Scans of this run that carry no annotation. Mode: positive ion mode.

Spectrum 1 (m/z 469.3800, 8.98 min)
ions <- data.frame(mass_to_charge = c(139.113, 158.966, 191.187, 200.952, 211.050, 211.162, 239.073, 254.883, 266.155, 290.159, 296.695, 297.004, 299.100, 338.722, 360.324, 370.930, 372.914, 385.171, 401.289, 408.019, 434.706, 438.920, 451.343, 458.737, 463.096, 463.794, 466.288, 466.365, 467.156, 467.238, 467.340, 467.384, 469.386),
  int = c(8, 7, 3, 7, 5, 4, 7, 3, 8, 12, 7, 6, 6, 7, 9, 10, 2, 8, 5, 1, 9, 5, 11, 3, 4, 3, 2, 8, 6, 6, 10, 9, 100))

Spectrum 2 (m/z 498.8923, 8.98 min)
ions <- data.frame(mass_to_charge = c(176.782, 195.097, 226.950, 277.174, 292.919, 294.935, 311.103, 320.854, 349.387, 355.264, 362.933, 363.952, 371.210, 380.323, 430.917, 433.284, 455.371, 466.829, 493.448, 495.382, 496.366, 496.397, 497.358),
  int = c(14, 23, 100, 17, 19, 18, 13, 20, 15, 18, 15, 22, 14, 15, 50, 10, 18, 17, 17, 19, 9, 4, 17))

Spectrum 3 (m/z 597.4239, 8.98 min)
ions <- data.frame(mass_to_charge = c(169.043, 179.950, 211.139, 226.955, 233.213, 270.108, 282.253, 294.928, 316.710, 327.188, 341.340, 362.928, 374.885, 397.351, 430.901, 451.379, 453.030, 505.430, 528.353, 529.383, 555.347, 566.884, 579.492, 581.463, 593.140, 594.416, 594.756, 594.919, 595.299, 595.407, 595.489),
  int = c(57, 45, 64, 52, 32, 79, 51, 66, 44, 47, 51, 36, 48, 44, 39, 51, 36, 36, 44, 30, 43, 48, 42, 35, 36, 52, 57, 55, 47, 36, 100))

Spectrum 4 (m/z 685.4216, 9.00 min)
ions <- data.frame(mass_to_charge = c(158.966, 165.087, 235.945, 275.159, 281.248, 283.254, 310.275, 325.268, 335.182, 336.225, 348.911, 357.225, 362.946, 389.200, 401.225, 430.913, 456.340, 456.859, 480.844, 510.935, 550.340, 551.255, 574.582, 619.971, 635.098, 654.317, 665.457, 667.471, 681.521, 681.937, 682.638, 683.507, 683.558, 683.580, 683.597),
  int = c(69, 52, 54, 63, 46, 52, 55, 61, 64, 57, 54, 58, 61, 52, 48, 49, 58, 61, 48, 55, 57, 52, 49, 76, 78, 76, 51, 48, 54, 63, 97, 100, 69, 60, 66))

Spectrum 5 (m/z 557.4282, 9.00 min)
ions <- data.frame(mass_to_charge = c(112.004, 226.952, 251.254, 272.022, 292.942, 319.159, 351.045, 352.900, 359.987, 397.942, 415.251, 428.698, 460.004, 460.089, 487.031, 491.380, 492.427, 513.305, 515.607, 516.027, 541.499, 547.770, 551.826, 553.871, 554.386, 555.324, 555.361, 555.417, 555.553),
  int = c(55, 76, 76, 42, 53, 60, 42, 53, 64, 49, 60, 40, 78, 69, 58, 40, 62, 100, 40, 49, 80, 93, 51, 62, 75, 73, 65, 76, 75))

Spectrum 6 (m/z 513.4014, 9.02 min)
ions <- data.frame(mass_to_charge = c(153.037, 196.050, 221.862, 226.946, 236.134, 242.913, 288.723, 294.907, 295.297, 306.894, 309.318, 326.690, 379.917, 381.300, 417.284, 418.741, 432.844, 469.977, 473.314, 477.576, 483.308, 485.332, 486.025, 489.827, 494.393, 501.869, 503.386, 511.156, 511.393, 511.677),
  int = c(83, 55, 64, 55, 51, 79, 57, 100, 47, 49, 49, 60, 58, 49, 60, 45, 51, 75, 30, 45, 43, 57, 28, 49, 75, 53, 26, 92, 66, 55))

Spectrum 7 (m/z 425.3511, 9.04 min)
ions <- data.frame(mass_to_charge = c(95.091, 112.960, 145.042, 158.948, 163.148, 218.922, 249.126, 292.926, 316.012, 327.248, 333.202, 333.307, 336.932, 345.302, 393.353, 411.414, 417.846, 421.364, 423.303),
  int = c(61, 56, 31, 58, 73, 55, 34, 69, 82, 63, 55, 100, 42, 56, 50, 32, 68, 24, 56))

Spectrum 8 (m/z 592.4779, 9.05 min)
ions <- data.frame(mass_to_charge = c(195.101, 223.094, 240.012, 251.131, 262.153, 279.151, 315.358, 321.866, 335.177, 365.133, 403.040, 435.498, 456.833, 459.350, 498.313, 523.381, 524.835, 525.825, 525.934, 552.030, 561.355, 567.442, 572.655, 588.842, 589.103, 589.176, 589.388, 589.447, 589.744, 589.901, 590.069, 590.406, 590.591, 590.868),
  int = c(29, 35, 35, 37, 42, 28, 30, 28, 36, 55, 33, 29, 36, 33, 43, 33, 37, 40, 32, 34, 40, 34, 41, 34, 30, 48, 84, 100, 32, 51, 75, 59, 42, 45))

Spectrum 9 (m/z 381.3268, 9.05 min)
ions <- data.frame(mass_to_charge = c(198.863, 220.986, 226.958, 304.170, 336.330, 343.131, 350.060, 357.175, 379.267),
  int = c(77, 58, 60, 100, 90, 60, 31, 88, 62))

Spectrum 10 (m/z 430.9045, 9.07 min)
ions <- data.frame(mass_to_charge = c(86.012, 123.113, 135.156, 138.101, 158.961, 161.091, 163.116, 165.097, 175.105, 187.872, 195.975, 226.952, 246.826, 282.043, 292.922, 294.940, 301.296, 309.262, 311.295, 312.298, 338.751, 343.342, 362.926, 363.926, 365.145, 386.880, 396.792, 411.221, 411.355, 414.396, 422.952, 427.755, 428.368, 429.263, 429.321, 429.371),
  int = c(11, 12, 10, 11, 15, 7, 10, 12, 8, 14, 12, 100, 7, 7, 8, 10, 7, 12, 10, 10, 11, 9, 35, 8, 13, 9, 7, 8, 11, 8, 11, 7, 10, 11, 16, 69))

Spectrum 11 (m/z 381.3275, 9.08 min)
ions <- data.frame(mass_to_charge = c(178.985, 186.119, 242.933, 247.095, 264.923, 270.180, 283.968, 317.203, 340.354, 356.232, 379.194, 381.332),
  int = c(29, 30, 37, 26, 12, 32, 19, 27, 15, 22, 26, 100))

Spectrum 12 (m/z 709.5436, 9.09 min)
ions <- data.frame(mass_to_charge = c(169.098, 200.952, 252.797, 283.267, 298.993, 311.279, 345.192, 353.428, 364.925, 365.150, 366.142, 367.698, 369.245, 404.929, 444.857, 455.342, 459.321, 488.376, 499.368, 504.885, 505.220, 540.930, 545.035, 572.156, 624.833, 642.473, 665.473, 686.784, 689.625, 690.399, 705.479, 707.169, 707.515, 707.548, 707.611, 707.966),
  int = c(49, 68, 61, 43, 45, 53, 49, 67, 51, 48, 43, 48, 56, 56, 51, 67, 44, 51, 49, 85, 48, 45, 43, 55, 51, 51, 100, 47, 56, 72, 84, 77, 75, 47, 56, 44))

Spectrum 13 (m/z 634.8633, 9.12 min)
ions <- data.frame(mass_to_charge = c(90.978, 104.991, 149.098, 158.968, 163.077, 171.137, 219.069, 224.857, 226.952, 227.939, 251.165, 294.118, 294.927, 331.206, 361.919, 362.919, 365.140, 430.911, 430.918, 437.090, 493.336, 500.942, 508.952, 545.368, 567.394, 592.436, 598.887, 602.888, 630.950, 631.429, 631.910, 632.015, 632.409, 632.470),
  int = c(32, 22, 29, 100, 37, 22, 22, 29, 95, 29, 28, 24, 29, 31, 33, 41, 31, 81, 23, 20, 24, 28, 27, 24, 26, 24, 23, 22, 29, 59, 24, 37, 31, 25))

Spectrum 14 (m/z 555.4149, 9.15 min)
ions <- data.frame(mass_to_charge = c(199.178, 226.948, 245.149, 245.258, 246.128, 281.183, 315.188, 336.914, 337.140, 352.887, 353.921, 385.978, 430.908, 441.316, 442.310, 466.867, 480.424, 483.400, 485.349, 490.541, 495.256, 508.485, 515.393, 520.843, 521.873, 535.457, 536.434, 536.512, 543.120, 551.399, 552.398, 553.293, 553.401),
  int = c(98, 60, 59, 94, 57, 83, 63, 54, 44, 68, 57, 44, 78, 52, 71, 65, 54, 54, 63, 100, 57, 51, 35, 56, 68, 51, 33, 51, 87, 56, 59, 41, 54))

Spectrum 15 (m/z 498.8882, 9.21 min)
ions <- data.frame(mass_to_charge = c(158.971, 190.236, 205.928, 226.952, 228.956, 236.755, 261.107, 270.248, 294.941, 325.404, 362.937, 365.137, 430.918, 436.309, 455.345, 461.357, 461.537, 464.316, 496.036, 496.426, 496.511, 497.328, 497.363),
  int = c(14, 9, 12, 100, 9, 6, 8, 15, 20, 9, 14, 12, 17, 13, 11, 10, 4, 11, 6, 3, 8, 10, 12))

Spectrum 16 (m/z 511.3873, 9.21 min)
ions <- data.frame(mass_to_charge = c(128.960, 175.113, 195.131, 219.984, 226.956, 242.929, 276.776, 320.864, 362.923, 377.919, 441.291, 447.905, 453.775, 467.349, 485.341, 496.462, 506.195, 508.463, 509.114, 509.289, 509.451, 511.394),
  int = c(21, 22, 16, 11, 11, 19, 16, 11, 21, 11, 15, 17, 19, 14, 15, 16, 9, 11, 16, 14, 15, 100))

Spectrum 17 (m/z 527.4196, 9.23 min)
ions <- data.frame(mass_to_charge = c(177.817, 185.996, 226.953, 227.080, 229.893, 252.875, 294.931, 327.104, 339.249, 357.254, 388.858, 458.212, 459.124, 461.378, 463.090, 474.076, 475.186, 485.332, 487.465, 493.893, 506.141, 524.365, 524.415, 525.272, 525.318, 525.392, 527.426),
  int = c(9, 10, 22, 3, 4, 8, 9, 10, 12, 8, 8, 9, 6, 9, 9, 12, 8, 8, 8, 9, 6, 8, 10, 12, 3, 8, 100))

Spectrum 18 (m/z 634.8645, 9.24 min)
ions <- data.frame(mass_to_charge = c(156.994, 158.964, 226.952, 293.259, 294.941, 312.283, 337.108, 362.923, 392.162, 430.913, 432.273, 436.887, 465.204, 496.910, 498.899, 499.384, 499.910, 565.395, 566.366, 566.888, 610.059, 613.401, 615.463, 621.090, 630.241, 631.489, 632.106, 632.438, 632.496, 632.756, 634.874),
  int = c(18, 42, 100, 20, 18, 21, 32, 42, 24, 41, 22, 20, 17, 24, 76, 17, 33, 24, 22, 36, 18, 24, 17, 17, 19, 42, 20, 48, 22, 23, 58))

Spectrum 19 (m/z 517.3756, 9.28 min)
ions <- data.frame(mass_to_charge = c(90.973, 147.997, 180.985, 205.109, 226.954, 232.205, 233.118, 233.757, 234.123, 243.938, 263.163, 278.152, 283.927, 348.060, 381.301, 427.371, 441.157, 447.897, 468.352, 476.411, 486.341, 489.581, 513.362, 514.247, 514.354, 514.391, 514.861, 515.357, 515.453, 515.841),
  int = c(10, 23, 21, 25, 45, 25, 100, 7, 22, 13, 17, 25, 9, 31, 23, 25, 21, 29, 10, 21, 33, 13, 11, 7, 34, 21, 29, 24, 27, 27))

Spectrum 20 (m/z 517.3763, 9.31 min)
ions <- data.frame(mass_to_charge = c(109.972, 117.087, 158.961, 174.926, 226.949, 233.110, 235.938, 243.943, 265.924, 277.173, 280.971, 376.876, 381.173, 381.306, 430.917, 474.732, 514.324, 515.327, 515.360, 515.393, 515.842, 517.381),
  int = c(35, 33, 32, 27, 26, 61, 26, 28, 30, 25, 33, 33, 10, 29, 21, 17, 26, 23, 32, 27, 32, 100))

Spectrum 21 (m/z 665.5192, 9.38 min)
ions <- data.frame(mass_to_charge = c(226.949, 227.951, 278.115, 283.264, 284.266, 294.221, 294.940, 302.852, 311.310, 346.802, 366.146, 391.938, 395.057, 399.010, 400.296, 430.915, 576.720, 587.443, 594.486, 601.448, 634.874, 639.474, 643.424, 661.965, 662.759, 662.907, 662.966, 663.312, 663.500, 663.758),
  int = c(78, 59, 59, 61, 63, 80, 59, 81, 76, 58, 58, 64, 59, 56, 61, 73, 80, 86, 63, 58, 56, 56, 59, 80, 100, 97, 69, 85, 83, 71))

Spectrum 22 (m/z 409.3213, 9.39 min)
ions <- data.frame(mass_to_charge = c(206.134, 226.949, 239.138, 249.176, 252.122, 263.134, 270.985, 271.162, 279.208, 293.303, 343.128, 350.187, 371.144, 406.123),
  int = c(100, 100, 33, 100, 65, 50, 69, 62, 50, 77, 65, 35, 83, 35))

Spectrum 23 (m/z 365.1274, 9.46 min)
ions <- data.frame(mass_to_charge = c(158.963, 175.113, 190.868, 204.067, 226.954, 252.862, 256.713, 257.916, 259.741, 277.806, 300.198, 302.125, 303.875, 304.861, 307.030, 311.015, 336.757, 351.435, 356.983, 360.413, 361.060, 363.146),
  int = c(79, 28, 26, 19, 100, 26, 28, 26, 40, 26, 21, 28, 15, 18, 26, 18, 15, 20, 23, 25, 25, 32))

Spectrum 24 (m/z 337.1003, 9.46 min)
ions <- data.frame(mass_to_charge = c(122.072, 144.979, 193.846, 213.124, 240.133, 250.094, 294.238, 318.792, 319.186, 322.938, 335.173),
  int = c(90, 51, 78, 35, 47, 74, 27, 100, 55, 51, 86))

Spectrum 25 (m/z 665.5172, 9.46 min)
ions <- data.frame(mass_to_charge = c(174.050, 184.158, 230.159, 249.890, 270.189, 282.222, 283.252, 309.287, 311.297, 315.149, 320.165, 362.916, 411.280, 430.890, 461.092, 523.363, 526.811, 599.257, 601.417, 607.829, 629.456, 630.610, 632.441, 639.427, 643.389, 644.455, 662.394, 662.957, 663.793),
  int = c(75, 66, 56, 56, 52, 92, 52, 66, 66, 64, 82, 79, 72, 69, 74, 75, 57, 54, 79, 61, 84, 64, 51, 84, 69, 77, 84, 72, 100))

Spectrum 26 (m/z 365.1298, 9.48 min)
ions <- data.frame(mass_to_charge = c(86.872, 90.979, 138.878, 158.963, 182.907, 185.996, 200.864, 202.838, 212.895, 226.951, 238.270, 243.102, 258.197, 264.711, 264.837, 266.186, 267.230, 267.787, 282.286, 284.229, 287.830, 288.685, 295.091, 309.752, 320.853, 335.020, 342.077, 347.024, 347.729, 359.058, 363.195, 363.275),
  int = c(7, 35, 26, 100, 27, 8, 27, 28, 20, 100, 29, 35, 14, 22, 29, 25, 24, 25, 23, 23, 23, 19, 20, 15, 25, 29, 25, 10, 31, 17, 16, 27))

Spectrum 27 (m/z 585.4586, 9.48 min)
ions <- data.frame(mass_to_charge = c(99.857, 210.182, 226.954, 243.938, 301.105, 310.302, 310.951, 311.900, 311.926, 362.923, 379.922, 380.880, 427.255, 430.895, 447.900, 448.726, 448.802, 517.016, 541.248, 550.366, 566.119, 568.428, 581.892, 582.452, 583.423, 583.465, 583.499),
  int = c(41, 39, 47, 27, 31, 37, 46, 28, 37, 33, 26, 35, 36, 27, 32, 53, 46, 25, 40, 35, 60, 27, 34, 35, 34, 100, 33))

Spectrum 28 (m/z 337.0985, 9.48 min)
ions <- data.frame(mass_to_charge = c(135.002, 138.960, 200.858, 201.047, 211.011, 233.763, 283.786, 303.306, 309.787, 321.310, 322.312, 335.133),
  int = c(49, 37, 13, 56, 100, 56, 78, 19, 21, 92, 67, 49))

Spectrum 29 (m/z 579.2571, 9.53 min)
ions <- data.frame(mass_to_charge = c(93.951, 124.936, 125.099, 142.932, 160.043, 161.128, 164.921, 210.953, 226.957, 306.896, 342.268, 366.902, 493.228, 494.285, 508.389, 511.271, 534.323, 543.796, 544.390, 564.483, 576.039, 576.371, 576.441, 576.581, 577.387, 577.450, 577.593),
  int = c(19, 20, 24, 16, 15, 25, 100, 18, 18, 17, 14, 19, 14, 20, 19, 24, 20, 18, 19, 20, 17, 26, 17, 31, 16, 19, 19))

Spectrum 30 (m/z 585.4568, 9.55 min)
ions <- data.frame(mass_to_charge = c(105.075, 177.207, 184.066, 221.035, 227.209, 277.222, 309.314, 333.194, 343.363, 361.192, 378.896, 411.357, 412.350, 416.126, 435.356, 449.709, 470.024, 491.432, 512.491, 517.410, 560.710, 566.024, 580.986, 581.380, 581.895, 582.075, 582.395, 582.405, 582.488, 582.899, 583.267, 583.320, 583.389, 583.474, 583.565, 583.897),
  int = c(36, 36, 34, 26, 34, 38, 34, 32, 24, 26, 24, 26, 29, 31, 41, 37, 39, 24, 42, 23, 35, 35, 29, 37, 66, 31, 66, 100, 45, 59, 28, 29, 34, 57, 37, 39))

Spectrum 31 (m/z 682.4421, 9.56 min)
ions <- data.frame(mass_to_charge = c(135.125, 161.133, 167.105, 229.209, 253.217, 296.272, 297.270, 311.274, 337.105, 365.138, 383.215, 398.354, 430.914, 457.845, 513.262, 542.438, 549.423, 581.394, 583.868, 650.928, 651.156, 654.874, 658.463, 674.088, 678.477, 679.037, 679.440, 679.499, 679.582, 679.789, 680.204, 680.476, 680.548, 680.807),
  int = c(37, 44, 51, 38, 42, 49, 76, 53, 95, 38, 37, 37, 47, 40, 39, 42, 37, 40, 37, 38, 39, 37, 63, 56, 63, 51, 52, 38, 38, 42, 68, 100, 42, 39))

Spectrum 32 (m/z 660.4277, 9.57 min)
ions <- data.frame(mass_to_charge = c(74.878, 243.936, 248.897, 249.897, 269.246, 321.862, 375.224, 476.134, 493.444, 498.914, 524.844, 545.346, 550.429, 559.384, 561.424, 573.157, 594.761, 612.743, 620.433, 621.678, 622.432, 628.635, 640.074, 644.432, 651.596, 656.335, 657.403, 657.452, 657.646, 657.959, 658.136, 658.405, 658.476, 658.757),
  int = c(75, 84, 71, 60, 65, 68, 70, 63, 71, 87, 75, 76, 68, 60, 60, 70, 59, 100, 67, 62, 68, 70, 70, 86, 60, 62, 86, 78, 71, 71, 86, 89, 65, 79))

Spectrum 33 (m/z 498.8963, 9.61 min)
ions <- data.frame(mass_to_charge = c(158.963, 184.891, 188.792, 226.950, 227.955, 228.165, 250.255, 294.935, 362.925, 365.134, 387.956, 388.843, 430.908, 431.273, 455.473, 459.355, 475.378, 495.421, 495.585, 496.338, 496.720, 497.306, 497.345),
  int = c(27, 10, 5, 100, 13, 4, 8, 15, 22, 17, 5, 3, 8, 10, 8, 9, 8, 11, 13, 14, 17, 8, 6))

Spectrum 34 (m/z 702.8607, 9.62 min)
ions <- data.frame(mass_to_charge = c(121.102, 158.963, 226.951, 243.932, 259.171, 309.280, 309.829, 337.210, 365.136, 367.189, 398.366, 430.916, 431.915, 498.900, 499.922, 574.446, 621.412, 634.880, 636.953, 666.087, 668.488, 669.945, 676.105, 677.798, 679.100, 683.052, 685.390, 687.048, 699.010, 699.420, 699.556, 699.994, 700.142, 700.467, 700.575),
  int = c(19, 25, 31, 16, 16, 14, 28, 18, 14, 14, 14, 100, 17, 15, 18, 14, 15, 16, 21, 15, 16, 14, 15, 15, 16, 18, 16, 24, 20, 16, 14, 14, 13, 19, 29))

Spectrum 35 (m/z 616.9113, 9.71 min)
ions <- data.frame(mass_to_charge = c(142.947, 198.079, 301.064, 305.171, 307.193, 330.143, 365.225, 393.405, 467.194, 513.304, 526.670, 537.496, 550.891, 551.475, 570.571, 577.385, 595.168, 595.726, 613.545, 614.429, 614.582, 614.734, 614.928, 616.913),
  int = c(19, 23, 18, 16, 26, 19, 20, 28, 17, 17, 21, 24, 18, 25, 20, 18, 17, 18, 16, 21, 19, 19, 31, 100))

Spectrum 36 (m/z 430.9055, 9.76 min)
ions <- data.frame(mass_to_charge = c(158.965, 184.888, 203.249, 226.889, 226.951, 227.952, 228.956, 294.943, 311.289, 318.857, 347.206, 361.336, 362.438, 362.926, 365.137, 410.003, 413.055, 428.355, 429.227, 429.318, 429.373),
  int = c(20, 7, 7, 10, 100, 7, 10, 9, 9, 7, 15, 10, 7, 32, 10, 9, 10, 4, 16, 10, 8))

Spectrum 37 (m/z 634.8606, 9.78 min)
ions <- data.frame(mass_to_charge = c(158.965, 192.143, 226.951, 227.953, 228.956, 297.000, 311.296, 362.925, 365.138, 430.911, 440.526, 458.869, 494.770, 498.897, 499.894, 512.817, 566.886, 572.417, 590.065, 595.371, 602.429, 607.412, 609.091, 610.364, 614.753, 615.375, 631.466, 631.916, 632.429, 632.930, 633.136),
  int = c(65, 12, 100, 21, 14, 11, 13, 25, 12, 54, 12, 12, 12, 41, 17, 11, 35, 14, 12, 11, 15, 11, 11, 12, 16, 15, 27, 12, 37, 19, 16))

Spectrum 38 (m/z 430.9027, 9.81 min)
ions <- data.frame(mass_to_charge = c(87.035, 90.992, 115.023, 133.006, 158.990, 159.012, 184.916, 202.158, 226.992, 227.992, 229.001, 229.875, 240.139, 294.991, 297.252, 311.346, 362.746, 362.982, 364.314, 365.215, 366.402, 392.072, 428.387, 429.265),
  int = c(3, 10, 7, 6, 17, 6, 6, 8, 100, 8, 10, 2, 8, 13, 4, 7, 5, 15, 8, 4, 2, 5, 4, 6))

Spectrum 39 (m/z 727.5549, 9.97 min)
ions <- data.frame(mass_to_charge = c(218.914, 226.970, 249.985, 256.229, 274.773, 289.902, 294.167, 301.998, 314.310, 320.861, 365.134, 366.146, 416.225, 420.226, 430.910, 467.105, 491.443, 539.839, 597.760, 610.852, 660.773, 685.440, 688.465, 689.996, 692.204, 692.461, 698.466, 702.859, 724.173, 724.520, 725.180, 725.217, 725.550, 725.587, 725.621, 726.016),
  int = c(66, 81, 91, 58, 60, 58, 58, 51, 66, 67, 58, 49, 48, 75, 91, 51, 48, 85, 61, 58, 52, 55, 57, 49, 81, 58, 63, 51, 55, 55, 100, 60, 52, 51, 57, 57))

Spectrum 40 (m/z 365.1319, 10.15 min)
ions <- data.frame(mass_to_charge = c(118.107, 148.921, 148.938, 158.966, 245.025, 269.814, 300.875, 305.873, 308.140, 346.906, 346.932, 362.245, 362.893, 363.170, 365.137),
  int = c(19, 14, 7, 15, 12, 11, 21, 12, 14, 12, 7, 16, 11, 14, 100))

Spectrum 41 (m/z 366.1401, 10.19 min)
ions <- data.frame(mass_to_charge = c(176.975, 234.077, 285.879, 324.152, 327.911, 349.193, 364.172, 366.143),
  int = c(12, 51, 43, 57, 27, 53, 38, 100))

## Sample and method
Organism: Homo sapiens
MS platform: maXis
Study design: Skin swabs from many body sites of two healthy volunteers were analysed by LC-MS/MS to map the molecular composition of the skin surface in 3D. Beauty products used by the subjects and blanks are also included.
Material: skin swab
Clinical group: healthy
Method: electrospray ionization (positive), C18 reverse phase, maXis Impact
Extract: ethanol-water (1:1)
Data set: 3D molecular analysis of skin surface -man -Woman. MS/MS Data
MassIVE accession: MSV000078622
